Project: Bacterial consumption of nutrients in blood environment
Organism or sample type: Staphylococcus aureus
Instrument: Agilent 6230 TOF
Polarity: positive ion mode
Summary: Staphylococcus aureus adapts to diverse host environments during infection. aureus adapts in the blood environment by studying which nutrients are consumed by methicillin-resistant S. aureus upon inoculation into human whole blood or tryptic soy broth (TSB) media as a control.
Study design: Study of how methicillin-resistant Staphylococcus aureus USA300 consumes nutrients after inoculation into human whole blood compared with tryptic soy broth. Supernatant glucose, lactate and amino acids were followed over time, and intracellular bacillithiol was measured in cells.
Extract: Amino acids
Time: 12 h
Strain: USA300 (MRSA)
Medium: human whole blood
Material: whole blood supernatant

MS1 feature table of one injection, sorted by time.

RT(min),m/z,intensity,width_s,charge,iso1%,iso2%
13.94,127.032,2.6e4,11,-,-,-
13.94,205.061,1.5e4,65,-,-,-
13.94,291.110,7.1e3,16,-,-,-
13.94,319.142,6.9e3,23,-,-,-
13.96,151.627,2.2e4,24,-,-,-
13.96,182.098,1.7e4,10,-,-,-
13.96,322.186,1.6e4,9,-,-,-
13.96,327.075,9.7e3,10,-,-,-
13.96,179.542,6.8e3,13,-,-,-
13.97,254.237,2.6e4,18,-,-,-
13.97,281.249,8.3e3,21,-,-,-
13.97,327.132,7.5e3,7,-,-,-
13.99,238.115,1.0e4,27,-,-,-
13.99,315.031,7.5e3,6,-,-,-
14.01,171.090,1.3e4,65,-,-,-
14.01,309.141,1.0e4,22,-,-,-
14.01,255.228,1.0e4,25,-,-,-
14.02,112.555,1.1e4,31,-,-,-
14.02,149.577,9.5e3,51,-,-,-
14.02,254.109,8.5e3,28,-,-,-
14.02,272.090,8.4e3,38,-,-,-
14.02,399.305,6.6e3,15,-,-,-
14.04,158.968,9.1e3,21,-,-,-
14.04,216.074,7.7e3,18,-,-,-
14.06,76.034,1.4e4,8,-,-,-
14.07,249.104,1.2e4,15,-,-,-
14.07,232.108,9.1e3,64,-,-,-
14.07,200.035,8.3e3,8,-,-,-
14.07,280.175,7.4e3,6,-,-,-
14.07,193.155,6.4e3,51,-,-,-
14.09,127.049,2.6e4,12,-,-,-
14.09,307.137,9.1e3,24,-,-,-
14.11,279.147,1.3e4,12,-,-,-
14.11,285.099,1.0e4,16,-,-,-
14.11,170.077,9.2e3,31,-,-,-
14.11,315.035,7.1e3,9,-,-,-
14.12,351.174,6.8e3,12,-,-,-
14.14,225.209,9.5e3,21,-,-,-
14.14,188.057,9.0e3,23,-,-,-
14.14,189.063,7.8e3,14,-,-,-
14.16,339.210,6.4e3,10,-,-,-
14.17,322.191,1.8e4,31,-,-,-
14.17,132.099,1.5e4,73,-,-,-
14.17,84.995,1.0e4,17,-,-,-
14.17,263.170,9.1e3,28,-,-,-
14.19,223.096,1.5e4,17,-,-,-
14.21,263.093,1.4e4,12,-,-,-
14.21,252.987,1.3e4,59,-,-,-
14.21,247.192,1.2e4,27,-,-,-
14.21,176.042,9.8e3,35,-,-,-
14.21,104.061,6.6e3,61,-,-,-
14.22,235.118,1.4e4,6,-,-,-
14.22,265.176,1.1e4,130,-,-,-
14.22,281.152,9.1e3,11,-,-,-
14.24,399.244,7.5e3,9,-,-,-
14.26,238.114,1.1e4,6,-,-,-
14.26,309.143,9.4e3,18,-,-,-
14.26,302.972,7.4e3,8,-,-,-
14.27,215.119,2.1e4,88,-,-,-
14.27,200.035,9.6e3,26,-,-,-
14.27,179.540,7.6e3,9,-,-,-
14.29,251.122,1.9e4,59,-,-,-
14.29,307.142,8.6e3,6,-,-,-
14.29,216.079,8.1e3,32,-,-,-
14.31,295.158,2.8e4,12,-,-,-
14.31,228.102,2.0e4,12,-,-,-
14.31,175.024,1.3e4,17,-,-,-
14.31,149.578,9.6e3,30,-,-,-
14.31,56.973,8.5e3,12,-,-,-
14.31,276.082,7.4e3,37,-,-,-
14.31,191.064,7.2e3,11,-,-,-
14.32,172.030,1.3e4,29,-,-,-
14.32,297.280,9.9e3,24,-,-,-
14.34,278.209,1.7e4,23,-,-,-
14.34,285.104,1.1e4,15,-,-,-
14.34,192.056,9.5e3,24,-,-,-
14.34,266.147,8.7e3,10,-,-,-
14.34,303.092,8.1e3,12,-,-,-
14.34,315.029,7.0e3,11,-,-,-
14.34,199.133,6.4e3,8,-,-,-
14.36,233.087,1.1e4,10,-,-,-
14.36,246.125,1.0e4,84,-,-,-
14.37,115.082,1.0e4,30,-,-,-
14.37,179.541,7.4e3,50,-,-,-
14.37,291.108,6.9e3,8,-,-,-
14.37,490.230,6.6e3,60,-,-,-
14.39,251.121,1.8e4,19,-,-,-
14.39,322.184,1.5e4,8,-,-,-
14.39,263.093,1.3e4,9,-,-,-
14.41,189.061,8.3e3,36,-,-,-
14.42,233.083,1.1e4,5,-,-,-
14.42,172.028,1.1e4,8,-,-,-
14.42,307.137,9.1e3,22,-,-,-
14.44,127.048,2.6e4,11,-,-,-
14.44,302.967,8.4e3,63,-,-,-
14.44,323.171,7.4e3,8,-,-,-
14.46,272.089,7.3e3,14,-,-,-
14.47,307.262,1.1e4,32,-,-,-
14.47,290.232,8.2e3,19,-,-,-
14.47,315.034,7.6e3,17,-,-,-
14.51,236.085,9.4e3,8,-,-,-
14.51,305.124,8.0e3,14,-,-,-
14.52,222.108,1.1e4,19,-,-,-
14.52,288.114,9.4e3,100,-,-,-
14.52,115.080,9.3e3,12,-,-,-
14.52,303.097,8.3e3,22,-,-,-
14.52,1172.516,6.7e3,395,-,-,-
14.52,176.144,6.5e3,10,-,-,-
14.54,271.107,1.5e4,59,-,-,-
14.54,264.218,1.1e4,9,-,-,-
14.54,287.091,8.6e3,15,-,-,-
14.54,158.968,8.4e3,5,-,-,-
14.56,264.209,1.1e4,7,-,-,-
14.56,262.094,9.9e3,73,-,-,-
14.56,142.078,9.1e3,67,-,-,-
14.57,293.146,2.0e4,43,-,-,-
14.57,263.090,1.5e4,48,-,-,-
14.57,302.131,6.3e3,57,-,-,-
14.59,237.111,2.6e4,130,-,-,-
14.59,249.105,1.3e4,7,-,-,-
14.59,327.137,8.7e3,11,-,-,-
14.59,319.153,7.8e3,8,-,-,-
14.61,232.102,8.6e3,9,-,-,-
14.61,172.087,8.1e3,73,-,-,-
14.61,199.136,6.8e3,9,-,-,-
14.64,295.154,2.9e4,142,-,-,-
14.64,281.154,9.8e3,40,-,-,-
14.64,351.177,7.7e3,6,-,-,-
14.64,273.087,6.9e3,16,-,-,-
14.66,263.168,9.9e3,17,-,-,-
14.66,191.062,8.0e3,38,-,-,-
14.66,339.181,6.7e3,10,-,-,-
14.67,238.114,9.2e3,6,-,-,-
14.69,222.112,1.0e4,18,-,-,-
14.72,188.060,8.5e3,14,-,-,-
14.74,223.097,1.4e4,12,-,-,-
14.74,272.093,7.7e3,28,-,-,-
14.74,399.263,7.1e3,13,-,-,-
14.76,251.122,1.9e4,46,-,-,-
14.76,266.161,8.0e3,11,-,-,-
14.77,311.153,1.7e4,62,-,-,-
14.77,170.081,9.8e3,12,-,-,-
14.77,203.099,7.6e3,9,-,-,-
14.77,297.148,7.0e3,10,-,-,-
14.77,280.165,6.5e3,12,-,-,-
14.79,307.136,9.0e3,40,-,-,-
14.79,303.094,9.0e3,8,-,-,-
14.79,104.061,6.4e3,10,-,-,-
14.81,223.091,1.6e4,10,-,-,-
14.81,307.141,9.2e3,11,-,-,-
14.81,228.198,8.0e3,159,-,-,-
14.82,233.088,1.2e4,7,-,-,-
14.89,215.121,1.9e4,13,-,-,-
14.89,273.169,7.4e3,147,-,-,-
14.89,323.295,6.5e3,16,-,-,-
14.91,213.103,1.2e4,142,-,-,-
14.91,263.169,9.6e3,20,-,-,-
14.92,310.059,1.0e4,98,-,-,-
14.92,273.085,6.9e3,15,-,-,-
14.94,182.104,2.1e4,29,-,-,-
14.94,287.093,8.8e3,35,-,-,-
14.94,191.063,7.9e3,22,-,-,-
14.96,279.148,1.5e4,36,-,-,-
14.96,192.073,8.5e3,11,-,-,-
14.96,380.341,6.6e3,117,-,-,-
14.96,251.236,6.4e3,140,-,-,-
14.97,381.214,7.8e3,82,-,-,-
14.99,127.048,3.0e4,49,-,-,-
14.99,293.146,1.9e4,24,-,-,-
14.99,223.094,1.6e4,67,-,-,-
14.99,251.176,7.9e3,26,-,-,-
15.01,293.149,1.8e4,9,-,-,-
15.01,309.145,1.0e4,21,-,-,-
15.01,327.076,9.7e3,24,-,-,-
15.01,158.968,9.0e3,6,-,-,-
15.01,351.178,7.9e3,15,-,-,-
15.02,296.161,7.1e3,35,-,-,-
15.04,232.104,9.5e3,19,-,-,-
15.04,182.995,6.5e3,18,-,-,-
15.06,322.190,1.8e4,75,-,-,-
15.06,249.108,1.3e4,8,-,-,-
15.06,233.084,1.2e4,17,-,-,-
15.06,270.111,1.2e4,24,-,-,-
15.06,115.081,1.1e4,28,-,-,-
15.06,222.109,1.0e4,10,-,-,-
15.06,200.033,9.9e3,11,-,-,-
15.06,199.131,7.6e3,36,-,-,-
15.07,250.182,2.6e4,121,-,-,-
15.07,305.129,8.4e3,40,-,-,-
15.07,399.248,7.6e3,23,-,-,-
15.09,159.008,9.0e3,8,-,-,-
15.09,172.088,8.1e3,32,-,-,-
15.09,189.060,8.1e3,36,-,-,-
15.09,323.044,7.6e3,52,-,-,-
15.09,291.110,7.5e3,11,-,-,-
15.11,262.092,1.0e4,20,-,-,-
15.11,273.092,7.0e3,12,-,-,-
15.12,236.136,6.6e3,14,-,-,-
15.14,182.107,2.1e4,18,-,-,-
15.14,235.119,1.5e4,13,-,-,-
